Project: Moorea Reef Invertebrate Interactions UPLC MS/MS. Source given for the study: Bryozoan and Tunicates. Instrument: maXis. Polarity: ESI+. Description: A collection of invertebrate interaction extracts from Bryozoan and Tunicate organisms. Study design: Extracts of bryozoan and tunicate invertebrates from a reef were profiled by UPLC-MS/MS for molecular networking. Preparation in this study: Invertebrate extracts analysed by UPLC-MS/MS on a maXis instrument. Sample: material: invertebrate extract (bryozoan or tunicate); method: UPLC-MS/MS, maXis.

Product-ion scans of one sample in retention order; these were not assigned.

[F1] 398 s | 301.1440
- 66.0547; 22
- 98.1210; 19
- 104.1104; 17
- 104.9828; 18
- 109.0961; 18
- 114.9520; 19
- 118.9223; 17
- 118.9982; 16
- 119.9352; 18
- 121.0125; 58
- 122.0127; 30
- 122.9898; 20
- 131.0005; 23
- 136.9305; 31
- 137.0082; 100
- 138.0030; 16
- 138.9908; 22
- 153.0008; 57
- 154.9447; 16
- 155.0140; 19
- 159.1169; 25
- 162.9489; 20
- 171.0163; 20
- 172.9531; 18
- 185.9480; 19
- 190.9692; 25
- 192.0123; 19
- 194.9049; 18
- 206.9202; 25
- 210.9624; 34
- 211.9400; 16
- 216.9759; 21
- 239.0009; 18
- 256.0367; 28
- 259.0627; 16
- 284.2556; 19

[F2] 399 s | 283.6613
- 107.0491; 41
- 112.9880; 42
- 118.9244; 40
- 121.0120; 56
- 122.0156; 41
- 123.9057; 42
- 136.9300; 87
- 137.0071; 47
- 140.9202; 46
- 141.9965; 45
- 147.0294; 40
- 156.0310; 50
- 167.0409; 50
- 171.0127; 41
- 172.9507; 100
- 184.0678; 47
- 192.9527; 43
- 202.8944; 44
- 203.0644; 59
- 211.9776; 47
- 221.0349; 50
- 221.1916; 48
- 222.1037; 46
- 225.8990; 50
- 230.1137; 50
- 232.9302; 43
- 236.1284; 49
- 237.1136; 54
- 252.1245; 40
- 265.1453; 48
- 266.2768; 49
- 268.2989; 77
- 270.1598; 56
- 278.0459; 43

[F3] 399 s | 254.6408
- 66.8817; 37
- 105.0705; 50
- 118.9223; 15
- 133.0504; 43
- 136.9256; 27
- 156.0831; 53
- 158.9237; 32
- 158.9613; 30
- 164.9830; 40
- 170.0101; 42
- 174.9469; 36
- 175.8715; 31
- 176.9335; 42
- 191.1479; 27
- 198.9478; 50
- 205.0220; 60
- 207.1091; 41
- 209.1693; 41
- 211.9834; 33
- 212.0674; 52
- 215.9167; 42
- 216.9388; 59
- 217.2543; 7
- 217.9380; 29
- 221.1325; 54
- 222.1570; 36
- 229.0789; 25
- 234.9552; 100
- 235.0656; 35
- 235.9634; 20
- 238.9548; 41
- 239.1147; 31
- 252.9494; 87

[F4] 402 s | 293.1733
- 80.0406; 38
- 97.0658; 43
- 105.0663; 39
- 136.9309; 100
- 140.9484; 46
- 140.9649; 38
- 149.1301; 38
- 151.1110; 43
- 154.9371; 44
- 165.1260; 36
- 172.9549; 44
- 174.0167; 46
- 174.9465; 40
- 180.9561; 37
- 181.0257; 33
- 183.0545; 34
- 184.0690; 40
- 188.9186; 50
- 190.9580; 30
- 193.9601; 32
- 203.0869; 43
- 208.9305; 40
- 210.9622; 38
- 212.9805; 41
- 224.0373; 29
- 237.9932; 36
- 241.0251; 49
- 248.9666; 42
- 250.9414; 31
- 252.1306; 46
- 293.1768; 32

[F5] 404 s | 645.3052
- 104.1052; 22
- 153.9755; 21
- 161.8353; 22
- 179.1040; 21
- 184.0710; 22
- 234.9970; 24
- 243.0735; 19
- 257.0016; 19
- 263.9415; 20
- 276.2344; 18
- 280.0957; 18
- 283.0293; 43
- 286.9858; 55
- 301.1485; 18
- 307.2957; 18
- 319.1082; 18
- 366.1842; 18
- 367.2621; 22
- 369.3003; 20
- 372.2915; 22
- 395.4837; 18
- 461.3234; 20
- 465.1848; 18
- 465.2342; 100
- 466.2443; 44
- 467.2375; 20
- 481.2453; 18
- 502.5191; 22
- 503.2235; 18
- 520.5001; 24
- 553.6916; 20
- 557.3889; 20
- 568.3662; 19
- 585.2761; 19
- 608.0462; 22
- 643.3162; 20

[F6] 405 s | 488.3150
- 98.0914; 26
- 120.9651; 47
- 140.0643; 26
- 145.9940; 22
- 158.9787; 29
- 160.0161; 29
- 168.7881; 32
- 176.9902; 53
- 184.0703; 24
- 186.1866; 28
- 217.0343; 27
- 236.1434; 49
- 274.8445; 28
- 318.3164; 25
- 364.3026; 24
- 373.1862; 26
- 377.8035; 30
- 385.3993; 28
- 398.8371; 24
- 401.1600; 22
- 402.0490; 36
- 402.1567; 28
- 409.2436; 22
- 412.8567; 27
- 419.1660; 41
- 428.8425; 24
- 429.4193; 22
- 431.2487; 33
- 431.3050; 26
- 433.2790; 26
- 444.9977; 31
- 445.2670; 100
- 446.2772; 29
- 453.2212; 26
- 464.2672; 23
- 465.1461; 26

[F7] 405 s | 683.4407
- 82.8821; 14
- 129.1448; 17
- 262.2768; 17
- 284.2888; 13
- 292.2444; 15
- 298.9883; 18
- 302.1503; 14
- 339.9530; 17
- 373.0134; 15
- 377.4672; 13
- 380.3436; 15
- 384.2561; 13
- 391.0268; 15
- 419.2260; 13
- 465.2577; 13
- 477.2224; 15
- 504.3128; 13
- 521.1381; 15
- 533.4695; 19
- 533.7773; 14
- 536.6946; 15
- 542.4911; 38
- 543.4882; 16
- 545.2621; 14
- 621.0481; 15
- 628.0766; 13
- 631.4208; 13
- 635.3702; 13
- 636.4185; 14
- 638.0151; 14
- 639.2834; 50
- 640.2894; 29
- 644.2828; 13
- 646.2961; 14
- 675.5941; 13
- 683.4318; 100

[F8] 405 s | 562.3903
- 103.8973; 28
- 104.1062; 70
- 106.1127; 34
- 116.1085; 38
- 124.9949; 29
- 146.9796; 56
- 158.9612; 26
- 178.0621; 44
- 195.0030; 34
- 213.0560; 33
- 239.1390; 32
- 256.0173; 28
- 256.2720; 42
- 265.0316; 31
- 288.9235; 29
- 314.3438; 40
- 327.2149; 35
- 341.3012; 34
- 379.3205; 32
- 417.8425; 28
- 461.0927; 26
- 476.3574; 32
- 477.2216; 44
- 488.4404; 28
- 496.2651; 34
- 499.2782; 26
- 500.2847; 28
- 501.0619; 28
- 502.2959; 34
- 503.3108; 100
- 503.3574; 26
- 504.3131; 42
- 505.3183; 30
- 519.2645; 32
- 527.3223; 30
- 537.0956; 27

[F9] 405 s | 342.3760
- 91.0521; 2
- 95.0463; 1
- 105.0687; 1
- 117.0727; 1
- 136.9308; 4
- 140.0603; 1
- 145.1016; 1
- 148.9843; 1
- 156.1739; 4
- 170.1915; 2
- 172.1698; 2
- 174.1840; 15
- 175.1862; 4
- 175.2072; 1
- 176.1879; 1
- 186.2218; 1
- 202.2212; 1
- 212.2344; 6
- 225.9555; 1
- 227.8040; 1
- 228.9769; 3
- 230.2476; 17
- 231.2495; 3
- 238.9606; 1
- 239.9177; 1
- 244.9003; 2
- 248.7406; 1
- 251.1240; 1
- 262.9697; 1
- 286.3063; 3
- 298.3454; 5
- 303.7115; 1
- 324.3602; 6
- 325.3669; 2
- 335.0073; 2
- 342.3726; 100

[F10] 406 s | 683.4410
- 123.0810; 23
- 163.1511; 23
- 168.0885; 33
- 229.2111; 25
- 252.1368; 23
- 259.1487; 25
- 283.9468; 26
- 291.1983; 27
- 294.3190; 26
- 310.1053; 23
- 327.2352; 26
- 339.9602; 25
- 361.2302; 29
- 365.2104; 28
- 380.2390; 31
- 380.3446; 30
- 393.7372; 27
- 407.3104; 29
- 414.1872; 26
- 417.1353; 31
- 429.1019; 25
- 480.8826; 24
- 520.2438; 33
- 532.5030; 26
- 537.3214; 25
- 542.4877; 85
- 543.4773; 37
- 554.2017; 24
- 556.7377; 25
- 570.8867; 27
- 571.3953; 24
- 572.7845; 26
- 639.2794; 100
- 639.5532; 24
- 640.2815; 32
- 641.3098; 23

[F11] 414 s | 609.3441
- 104.1060; 89
- 136.9277; 45
- 161.1350; 46
- 185.0943; 51
- 195.0972; 44
- 207.9969; 43
- 222.2247; 43
- 229.9854; 53
- 235.1478; 47
- 265.0043; 100
- 292.1288; 60
- 293.1828; 48
- 301.2069; 48
- 303.2331; 47
- 332.2262; 48
- 342.1528; 71
- 342.8743; 43
- 367.3205; 80
- 371.2442; 49
- 392.1796; 45
- 398.1696; 57
- 429.2776; 94
- 431.6639; 45
- 447.2861; 43
- 461.2281; 51
- 479.2414; 74
- 481.2487; 44
- 487.2713; 43
- 508.2147; 49
- 522.2823; 43
- 532.1971; 47
- 563.8463; 51
- 567.1334; 43
- 595.7490; 54
- 605.5125; 47
- 607.3199; 51

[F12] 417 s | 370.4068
- 132.8233; 36
- 145.0224; 40
- 145.9724; 38
- 172.1693; 40
- 175.1889; 36
- 184.9673; 33
- 185.1784; 40
- 187.1459; 34
- 202.2164; 37
- 212.2323; 35
- 216.0159; 50
- 216.1650; 42
- 228.9764; 48
- 230.2784; 49
- 233.8689; 37
- 236.9878; 35
- 252.8543; 37
- 256.2912; 37
- 258.2760; 34
- 278.0822; 44
- 294.3180; 65
- 295.3268; 34
- 309.8918; 50
- 311.2924; 46
- 312.3240; 100
- 313.3245; 87
- 326.3185; 37
- 326.4048; 36
- 329.1884; 45
- 331.2138; 33
- 336.3723; 39
- 351.0661; 45
- 352.3909; 36
- 368.2615; 40
- 368.3967; 44
- 368.4240; 33

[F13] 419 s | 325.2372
- 112.9878; 54
- 113.0957; 48
- 118.9156; 49
- 119.0845; 45
- 121.0112; 49
- 136.9255; 34
- 141.0216; 56
- 145.0079; 64
- 160.1319; 40
- 174.1374; 46
- 179.9675; 41
- 180.9587; 56
- 182.9414; 51
- 184.2049; 56
- 186.2206; 68
- 187.2220; 34
- 198.9669; 100
- 206.9418; 46
- 212.9747; 48
- 214.9180; 27
- 225.0923; 40
- 226.9433; 48
- 228.9793; 41
- 229.9766; 33
- 237.9961; 38
- 239.9371; 49
- 240.0318; 32
- 244.9563; 43
- 252.0042; 54
- 256.0045; 34
- 263.8736; 53
- 267.1274; 31
- 295.1932; 56
- 307.2469; 34
- 309.9092; 41
- 323.0463; 36

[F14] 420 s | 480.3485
- 113.0365; 37
- 129.0726; 28
- 140.0455; 28
- 163.9626; 48
- 168.0809; 31
- 184.0758; 75
- 196.0683; 38
- 212.2411; 48
- 224.0612; 37
- 228.9765; 29
- 230.8040; 36
- 236.9358; 37
- 240.0782; 32
- 241.0190; 31
- 252.2728; 29
- 257.0560; 33
- 297.1479; 37
- 299.9901; 30
- 300.2864; 28
- 308.3293; 100
- 323.3112; 32
- 341.3077; 29
- 344.8887; 32
- 349.2797; 41
- 393.2602; 41
- 394.2429; 33
- 405.3062; 28
- 417.2575; 35
- 420.1919; 31
- 433.1991; 28
- 441.3175; 29
- 450.2243; 39
- 463.3294; 29
- 466.2753; 33
- 477.2958; 41
- 478.3697; 31

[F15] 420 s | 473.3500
- 47.0661; 7
- 98.0954; 7
- 116.0721; 6
- 121.0726; 6
- 123.1187; 7
- 127.1523; 6
- 154.9396; 8
- 161.0595; 6
- 171.0750; 5
- 176.1247; 6
- 184.0742; 7
- 195.1170; 6
- 197.0750; 6
- 216.8381; 7
- 225.9737; 8
- 228.9765; 8
- 229.0276; 8
- 231.1334; 9
- 284.3024; 6
- 294.3670; 9
- 298.3044; 6
- 302.8389; 7
- 317.1573; 7
- 347.1752; 6
- 352.8236; 8
- 360.1993; 12
- 362.1573; 6
- 387.2290; 8
- 389.6673; 9
- 406.1916; 8
- 430.1865; 6
- 431.2020; 6
- 441.3468; 6
- 452.3115; 5
- 467.0788; 8
- 473.3440; 100

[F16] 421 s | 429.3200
- 101.9684; 7
- 123.0814; 9
- 135.1142; 7
- 142.0607; 8
- 156.1529; 9
- 179.1444; 6
- 180.9565; 8
- 184.0734; 9
- 187.1109; 8
- 199.1657; 10
- 229.9802; 8
- 234.0245; 7
- 245.0752; 7
- 245.1500; 6
- 249.1868; 6
- 254.0042; 6
- 254.1532; 7
- 254.2484; 6
- 255.1498; 9
- 256.2599; 7
- 260.1429; 9
- 268.2964; 6
- 282.1639; 7
- 287.2112; 8
- 300.9352; 8
- 302.1717; 6
- 311.2918; 20
- 312.2971; 10
- 341.1867; 7
- 345.2033; 7
- 350.3181; 8
- 362.9760; 9
- 375.3611; 6
- 391.2165; 7
- 405.2267; 7
- 429.3189; 100

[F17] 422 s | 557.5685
- 126.0001; 10
- 134.0873; 9
- 176.0934; 10
- 181.9934; 11
- 184.0743; 15
- 185.0776; 17
- 186.0784; 11
- 200.1953; 9
- 209.1523; 12
- 224.9706; 11
- 228.2280; 19
- 240.2635; 10
- 242.9986; 11
- 245.1406; 12
- 246.0633; 11
- 256.2625; 100
- 257.2711; 26
- 277.1018; 12
- 284.2958; 41
- 285.2993; 12
- 298.1779; 10
- 310.1832; 15
- 330.7715; 12
- 341.1724; 12
- 354.9232; 9
- 385.1903; 10
- 403.3152; 12
- 409.1640; 10
- 466.8174; 11
- 478.3661; 10
- 487.2861; 13
- 499.0794; 12
- 501.2928; 10
- 512.2689; 13
- 536.0878; 11
- 557.5654; 13

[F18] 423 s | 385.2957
- 46.0227; 18
- 97.9635; 15
- 118.9223; 11
- 120.0659; 14
- 136.9373; 9
- 141.0903; 10
- 144.9603; 15
- 149.0914; 15
- 151.0723; 14
- 163.0828; 16
- 163.9755; 15
- 177.1294; 12
- 181.9933; 12
- 194.0988; 15
- 200.2120; 13
- 210.9711; 15
- 217.9556; 14
- 219.0847; 12
- 251.0898; 10
- 261.1189; 10
- 264.2735; 15
- 270.9710; 14
- 281.9866; 11
- 289.1152; 12
- 311.2241; 9
- 315.2018; 14
- 316.9769; 8
- 324.3530; 9
- 338.3308; 13
- 356.3107; 12
- 360.2109; 12
- 367.2130; 12
- 368.2543; 12
- 373.2175; 7
- 375.0372; 11
- 385.2917; 100

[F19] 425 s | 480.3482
- 104.1022; 27
- 142.0249; 44
- 143.0246; 26
- 156.0532; 24
- 184.0772; 39
- 236.1252; 40
- 240.1090; 34
- 240.9295; 36
- 240.9974; 31
- 256.9189; 26
- 261.2183; 28
- 295.0226; 37
- 297.0828; 28
- 308.3311; 100
- 309.3354; 38
- 309.3845; 25
- 310.2807; 31
- 316.9979; 42
- 324.2023; 24
- 326.3366; 40
- 339.9312; 40
- 353.2497; 24
- 369.1553; 37
- 381.0504; 30
- 381.9905; 23
- 387.4561; 26
- 396.7309; 26
- 406.2958; 26
- 408.8456; 39
- 415.3582; 26
- 421.1383; 37
- 433.2061; 25
- 436.2845; 31
- 450.1188; 26
- 451.1997; 36
- 478.3131; 29

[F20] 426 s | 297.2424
- 104.1040; 68
- 111.0765; 9
- 112.0493; 45
- 112.9868; 43
- 118.9179; 100
- 124.0784; 37
- 125.0017; 58
- 131.0019; 84
- 136.9311; 87
- 139.0212; 44
- 150.0399; 46
- 152.9015; 31
- 154.9415; 83
- 158.9287; 46
- 161.1277; 42
- 162.9493; 35
- 171.0803; 20
- 172.9480; 55
- 178.9365; 26
- 180.9575; 48
- 182.9685; 36
- 183.0169; 44
- 184.0743; 71
- 192.9505; 44
- 198.9610; 50
- 207.0518; 9
- 208.0002; 38
- 210.9450; 50
- 210.9739; 45
- 213.9542; 43
- 226.0096; 38
- 229.1090; 19
- 243.9801; 43
- 246.0505; 42
- 271.1575; 17
- 295.0978; 29

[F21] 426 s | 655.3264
- 104.1023; 35
- 135.0492; 44
- 171.1167; 36
- 184.0813; 40
- 203.1438; 30
- 212.0645; 47
- 229.1391; 33
- 304.6832; 40
- 313.1187; 51
- 313.1533; 40
- 333.2065; 33
- 358.0999; 33
- 385.1693; 42
- 388.2475; 35
- 389.9463; 31
- 400.2329; 34
- 443.7403; 37
- 465.2281; 32
- 479.2795; 35
- 483.2458; 33
- 501.5033; 41
- 504.0052; 32
- 510.8107; 39
- 518.5004; 48
- 519.4937; 55
- 521.2748; 33
- 535.0239; 38
- 535.3966; 31
- 536.3451; 48
- 543.1909; 65
- 586.3694; 35
- 599.2454; 100
- 601.2584; 40
- 639.6395; 33
- 653.4132; 35
- 653.4968; 38

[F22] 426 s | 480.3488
- 94.0678; 45
- 104.1063; 35
- 124.9995; 44
- 133.9674; 35
- 139.1362; 50
- 141.0879; 43
- 142.9342; 34
- 154.0497; 41
- 156.0384; 35
- 159.9987; 41
- 163.0141; 45
- 177.0869; 35
- 182.0549; 44
- 184.0678; 34
- 189.1020; 45
- 191.1066; 41
- 223.0888; 45
- 245.2213; 34
- 269.2580; 39
- 287.1805; 38
- 290.2796; 34
- 308.3331; 100
- 309.3351; 63
- 326.3414; 75
- 330.2035; 45
- 350.8539; 60
- 355.1995; 37
- 357.0280; 35
- 394.2747; 54
- 403.2148; 39
- 406.3481; 40
- 416.1939; 40
- 419.2875; 41
- 461.4392; 42
- 463.0000; 36
- 478.3245; 70

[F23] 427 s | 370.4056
- 107.9793; 15
- 119.0873; 17
- 125.0041; 13
- 126.1274; 14
- 130.8823; 10
- 131.0872; 14
- 136.9305; 14
- 145.0179; 14
- 159.1170; 15
- 163.0270; 9
- 173.1235; 10
- 184.0742; 12
- 210.9713; 12
- 228.2250; 8
- 230.2457; 9
- 253.1459; 7
- 257.2701; 12
- 258.2664; 9
- 274.2552; 7
- 279.2614; 9
- 298.8548; 15
- 310.0080; 9
- 317.1330; 12
- 324.3174; 7
- 331.2166; 11
- 334.3406; 10
- 336.8766; 12
- 341.2385; 11
- 350.3851; 11
- 352.3835; 11
- 352.8915; 13
- 354.3689; 10
- 366.2535; 8
- 368.1936; 17
- 368.3195; 11
- 370.4052; 100

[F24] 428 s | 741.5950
- 97.0660; 10
- 146.0616; 11
- 146.9764; 10
- 184.0724; 100
- 185.0727; 11
- 257.2605; 10
- 260.1204; 11
- 305.2774; 8
- 306.2408; 9
- 339.3012; 14
- 353.3174; 9
- 361.2726; 10
- 370.0276; 10
- 375.2570; 9
- 389.2714; 9
- 403.1952; 11
- 414.7915; 9
- 479.3801; 10
- 518.2870; 9
- 560.3631; 9
- 571.8578; 11
- 578.5696; 10
- 597.6456; 12
- 599.5259; 9
- 600.3326; 9
- 600.5683; 12
- 603.5296; 36
- 643.1711; 8
- 644.4581; 13
- 680.4893; 9
- 680.5099; 12
- 695.5173; 9
- 724.4491; 10
- 739.4189; 11
- 739.5775; 16
- 739.6369; 9

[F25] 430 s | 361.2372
- 95.0871; 41
- 105.0642; 29
- 136.9325; 46
- 149.1276; 37
- 154.9396; 43
- 157.1086; 100
- 158.1047; 34
- 159.1178; 43
- 160.1218; 36
- 170.9631; 36
- 177.9896; 46
- 180.9829; 41
- 188.0885; 40
- 206.9314; 34
- 218.8813; 34
- 219.0137; 47
- 219.1845; 37
- 223.2164; 35
- 235.1115; 36
- 236.0670; 34
- 237.2451; 50
- 237.9901; 41
- 245.8693; 40
- 249.1674; 32
- 250.0756; 53
- 250.0976; 37
- 250.9413; 41
- 265.2778; 34
- 268.2991; 44
- 274.2776; 32
- 298.8748; 32
- 314.2416; 44
- 318.9520; 30
- 323.3503; 33
- 336.9088; 49
- 345.2063; 33

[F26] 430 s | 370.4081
- 49.9076; 100
- 98.9838; 68
- 100.1129; 49
- 108.9174; 55
- 109.1022; 47
- 136.9814; 60
- 161.0973; 55
- 174.1794; 47
- 178.0144; 55
- 184.0714; 73
- 184.2161; 60
- 186.0401; 42
- 202.2177; 70
- 214.0151; 66
- 218.0141; 58
- 220.1042; 88
- 230.2372; 59
- 234.1366; 67
- 237.0980; 49
- 240.2630; 58
- 246.0846; 68
- 251.1336; 42
- 256.3039; 60
- 258.3075; 58
- 270.8135; 48
- 280.8852; 63
- 283.9100; 49
- 284.9969; 45
- 285.0472; 53
- 293.1635; 90
- 295.1933; 48
- 312.0418; 55
- 318.8596; 70
- 326.3683; 45
- 354.8948; 55
- 355.8899; 63

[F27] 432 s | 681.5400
- 108.0866; 35
- 148.1213; 35
- 162.0276; 47
- 175.1441; 33
- 184.0737; 70
- 185.1351; 46
- 257.1835; 34
- 264.2648; 50
- 268.1004; 49
- 271.1180; 45
- 280.1922; 34
- 363.2670; 31
- 371.1910; 39
- 374.3168; 36
- 377.2046; 33
- 381.1589; 35
- 388.3569; 31
- 397.1904; 38
- 402.7593; 36
- 429.3782; 44
- 454.1575; 38
- 486.3985; 37
- 502.3272; 32
- 506.2667; 31
- 513.6957; 54
- 542.4905; 100
- 543.4960; 54
- 545.2576; 33
- 551.3400; 33
- 552.6906; 39
- 590.8131; 37
- 631.0011; 46
- 645.8361; 41
- 663.2590; 42
- 666.5106; 32
- 679.4243; 40

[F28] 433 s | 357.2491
- 110.0704; 25
- 116.0506; 26
- 123.1142; 18
- 166.0576; 22
- 176.1353; 21
- 184.0713; 23
- 195.0975; 27
- 197.1057; 26
- 212.9283; 26
- 220.9319; 21
- 221.0495; 21
- 221.8931; 31
- 233.2184; 19
- 236.2413; 46
- 237.2416; 21
- 237.7478; 33
- 245.2211; 23
- 246.1595; 25
- 250.2613; 24
- 252.9176; 21
- 253.1169; 23
- 266.2798; 24
- 268.1623; 20
- 268.3024; 29
- 274.2415; 23
- 287.1938; 23
- 299.0881; 19
- 304.1798; 26
- 305.1206; 31
- 313.2130; 34
- 321.1831; 21
- 331.8969; 29
- 332.2375; 21
- 355.2762; 100
- 355.3611; 21
- 357.2533; 26

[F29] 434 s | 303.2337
- 48.8997; 40
- 95.0832; 35
- 105.0704; 41
- 107.0819; 41
- 119.1001; 43
- 127.0177; 31
- 133.1019; 86
- 136.9290; 35
- 145.1024; 45
- 146.0974; 48
- 147.1160; 35
- 153.0908; 32
- 154.9470; 34
- 159.1142; 100
- 161.1276; 31
- 163.1461; 69
- 184.0757; 26
- 187.1050; 40
- 187.1404; 28
- 188.1375; 45
- 189.1264; 18
- 205.0701; 35
- 218.8925; 36
- 220.1042; 50
- 230.9247; 37
- 235.1298; 26
- 237.0812; 30
- 241.0868; 28
- 246.1657; 24
- 247.1747; 35
- 248.1638; 43
- 251.0484; 30
- 254.0734; 24
- 257.8857; 52
- 261.0735; 41
- 264.1290; 27

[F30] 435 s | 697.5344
- 104.1042; 26
- 146.9762; 31
- 166.0268; 36
- 177.1659; 30
- 178.0250; 30
- 184.0754; 22
- 203.1776; 24
- 211.1066; 28
- 273.2476; 24
- 338.3377; 25
- 347.1898; 28
- 358.2275; 23
- 362.3478; 22
- 378.2328; 28
- 392.3139; 30
- 396.7545; 30
- 464.3358; 28
- 488.1591; 22
- 507.3099; 27
- 507.4936; 32
- 536.4275; 35
- 539.4907; 26
- 544.5053; 49
- 554.6046; 25
- 556.5042; 36
- 557.4374; 23
- 557.5020; 41
- 559.4832; 27
- 609.8082; 25
- 615.4104; 30
- 640.4667; 100
- 641.4733; 33
- 653.2623; 29
- 665.4532; 22
- 695.4083; 38
- 695.5341; 25

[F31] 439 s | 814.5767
- 184.0707; 100
- 201.0343; 14
- 208.0009; 15
- 312.2772; 17
- 374.2705; 16
- 388.1256; 17
- 388.2510; 15
- 390.3033; 13
- 397.2458; 19
- 427.2869; 14
- 431.7966; 15
- 445.3753; 14
- 471.1192; 16
- 482.2964; 18
- 484.3477; 18
- 487.3360; 16
- 489.2854; 15
- 496.8900; 13
- 589.2283; 18
- 600.7506; 16
- 609.7393; 15
- 629.5379; 13
- 630.4714; 14
- 631.5756; 15
- 634.4681; 17
- 642.6151; 14
- 705.2719; 14
- 733.3131; 20
- 751.0803; 15
- 755.4952; 24
- 756.5228; 14
- 763.5049; 15
- 772.6718; 15
- 786.5609; 16
- 787.5374; 16
- 812.6046; 14

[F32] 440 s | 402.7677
- 124.9966; 16
- 163.0499; 17
- 166.0707; 14
- 177.2221; 15
- 184.0750; 18
- 185.8479; 23
- 186.1055; 15
- 186.1381; 16
- 195.9182; 18
- 210.1055; 17
- 218.9729; 13
- 219.1407; 18
- 224.1181; 14
- 240.1001; 14
- 244.1451; 22
- 255.1244; 16
- 259.8575; 21
- 270.1631; 23
- 271.1938; 17
- 285.2157; 14
- 292.1195; 16
- 309.2166; 14
- 310.7193; 18
- 314.8807; 17
- 325.0628; 13
- 331.2127; 16
- 332.9273; 16
- 341.1772; 100
- 341.8854; 14
- 342.1739; 42
- 348.1993; 25
- 372.2194; 13
- 372.2554; 21
- 375.3225; 16
- 381.1985; 14
- 391.1652; 18

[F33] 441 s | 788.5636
- 81.9650; 7
- 128.9666; 9
- 145.0992; 7
- 146.9809; 8
- 168.0786; 8
- 170.8438; 8
- 180.0932; 8
- 184.0729; 100
- 184.1057; 11
- 185.0786; 10
- 229.1905; 9
- 259.1557; 8
- 265.1131; 8
- 307.2963; 9
- 321.2513; 7
- 330.2109; 7
- 357.1599; 10
- 360.2110; 10
- 388.2400; 8
- 388.8790; 7
- 389.2635; 7
- 398.8259; 10
- 459.1864; 7
- 474.1642; 8
- 485.2552; 7
- 503.2245; 9
- 504.3137; 8
- 540.7859; 7
- 605.4901; 10
- 606.4908; 12
- 629.5591; 7
- 720.5125; 8
- 729.4858; 46
- 730.4875; 18
- 731.4865; 12
- 783.8761; 7

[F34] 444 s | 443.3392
- 95.0909; 10
- 105.0682; 11
- 119.0826; 7
- 133.1006; 11
- 135.1160; 8
- 146.1477; 8
- 157.0983; 7
- 164.1382; 8
- 168.1451; 7
- 169.0102; 7
- 178.9681; 7
- 199.0677; 8
- 200.1974; 10
- 203.1037; 9
- 213.1951; 10
- 219.1283; 8
- 227.1948; 8
- 247.0431; 7
- 253.1261; 7
- 279.0312; 9
- 285.1914; 9
- 293.0781; 6
- 299.2913; 7
- 301.2345; 8
- 311.2901; 6
- 321.0259; 7
- 324.3307; 6
- 331.2192; 11
- 357.2002; 6
- 361.2073; 8
- 377.2080; 10
- 381.2789; 7
- 392.3017; 7
- 405.1494; 8
- 423.3242; 10
- 443.3328; 100

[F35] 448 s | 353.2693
- 100.9950; 40
- 110.0999; 47
- 111.0913; 38
- 112.0240; 46
- 112.9881; 41
- 114.0265; 50
- 115.0738; 43
- 119.0852; 39
- 135.0749; 52
- 138.9910; 45
- 141.0857; 39
- 149.0118; 100
- 159.1095; 38
- 179.1403; 43
- 186.2196; 44
- 195.0673; 58
- 197.0893; 47
- 222.0654; 39
- 231.1127; 37
- 236.2449; 39
- 243.0183; 37
- 248.9519; 39
- 275.0760; 37
- 275.2410; 47
- 285.8881; 41
- 288.1964; 44
- 295.1962; 46
- 295.2247; 65
- 303.1811; 56
- 307.3000; 47
- 313.2042; 69
- 314.2049; 46
- 315.2162; 44
- 316.2199; 39
- 331.2153; 43
- 332.2165; 37

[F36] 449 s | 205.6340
- 100.9927; 32
- 105.0033; 100
- 105.0686; 49
- 112.9881; 58
- 115.0247; 37
- 115.9781; 39
- 119.0873; 49
- 128.9983; 56
- 130.0781; 81
- 131.0006; 83
- 139.0003; 18
- 149.0151; 27
- 150.9674; 13
- 153.0198; 46
- 158.9565; 43
- 161.0876; 32
- 167.0308; 37
- 169.0150; 30
- 171.1039; 24
- 177.0448; 52
- 189.0366; 49
- 191.0657; 54
- 194.0547; 44
- 203.0420; 42

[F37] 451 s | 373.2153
- 54.0581; 47
- 58.9823; 57
- 112.0272; 91
- 116.0613; 39
- 131.0003; 100
- 133.1053; 40
- 136.0053; 50
- 136.9231; 45
- 152.9283; 39
- 158.9385; 38
- 168.0808; 29
- 180.1417; 39
- 184.0754; 74
- 184.1323; 39
- 191.0321; 27
- 192.9558; 37
- 203.0301; 37
- 207.1746; 29
- 209.1431; 31
- 210.9650; 42
- 214.0092; 37
- 220.7744; 39
- 223.0569; 49
- 229.1177; 29
- 240.0564; 26
- 265.2712; 30
- 267.2997; 42
- 268.2631; 37
- 295.1941; 45
- 296.1952; 34
- 313.2063; 66
- 331.0565; 31
- 332.2156; 36
- 339.1612; 29
- 346.2379; 28
- 370.4171; 28

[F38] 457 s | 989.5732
- 177.1478; 6
- 351.2256; 4
- 353.2673; 34
- 354.2699; 15
- 355.2638; 4
- 356.9209; 6
- 357.2234; 8
- 357.2835; 5
- 374.3055; 5
- 376.3400; 5
- 586.4849; 4
- 589.3929; 5
- 636.3086; 5
- 655.8528; 5
- 656.4031; 4
- 656.4540; 5
- 658.1725; 5
- 658.2848; 6
- 659.2871; 100
- 659.3628; 11
- 660.2902; 59
- 660.3420; 13
- 661.2895; 16
- 665.3613; 5
- 677.2947; 7
- 677.3637; 5
- 678.2906; 5
- 683.4754; 5
- 685.0779; 5
- 698.9114; 5
- 701.3218; 6
- 707.4081; 4
- 729.4731; 5
- 750.5578; 7
- 936.0941; 5
- 977.5400; 5

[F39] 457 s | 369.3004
- 97.9681; 37
- 102.9265; 28
- 110.9800; 32
- 112.0244; 32
- 117.0814; 27
- 130.0824; 29
- 131.0004; 28
- 136.9232; 33
- 137.0606; 31
- 145.0272; 30
- 155.0040; 47
- 179.0376; 33
- 180.9749; 40
- 182.9953; 27
- 183.0276; 33
- 187.0072; 30
- 191.2221; 33
- 193.0831; 36
- 209.0456; 28
- 223.0531; 28
- 236.2598; 37
- 243.0675; 31
- 255.0891; 38
- 257.0911; 32
- 263.0926; 33
- 267.1179; 29
- 277.1030; 35
- 281.2088; 28
- 295.1939; 50
- 295.2242; 32
- 299.1880; 51
- 317.2423; 32
- 326.6961; 38
- 331.2102; 100
- 367.1903; 55
- 367.2624; 31

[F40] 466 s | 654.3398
- 104.1063; 23
- 156.0681; 20
- 184.0731; 28
- 254.0767; 20
- 256.8105; 21
- 259.1695; 28
- 267.1209; 54
- 323.1858; 100
- 325.2094; 20
- 349.2063; 21
- 349.7408; 24
- 362.1989; 22
- 375.3682; 23
- 382.3665; 24
- 409.3203; 26
- 415.1708; 46
- 425.2668; 20
- 432.9922; 24
- 433.1817; 26
- 434.1847; 20
- 469.0927; 20
- 471.2403; 26
- 476.9569; 21
- 502.4959; 85
- 520.5028; 73
- 527.2876; 27
- 559.2236; 20
- 581.2476; 89
- 582.2374; 37
- 611.2239; 25
- 622.5413; 20
- 630.8715; 22
- 637.2999; 72
- 637.4630; 25
- 638.3023; 31
- 652.5233; 21
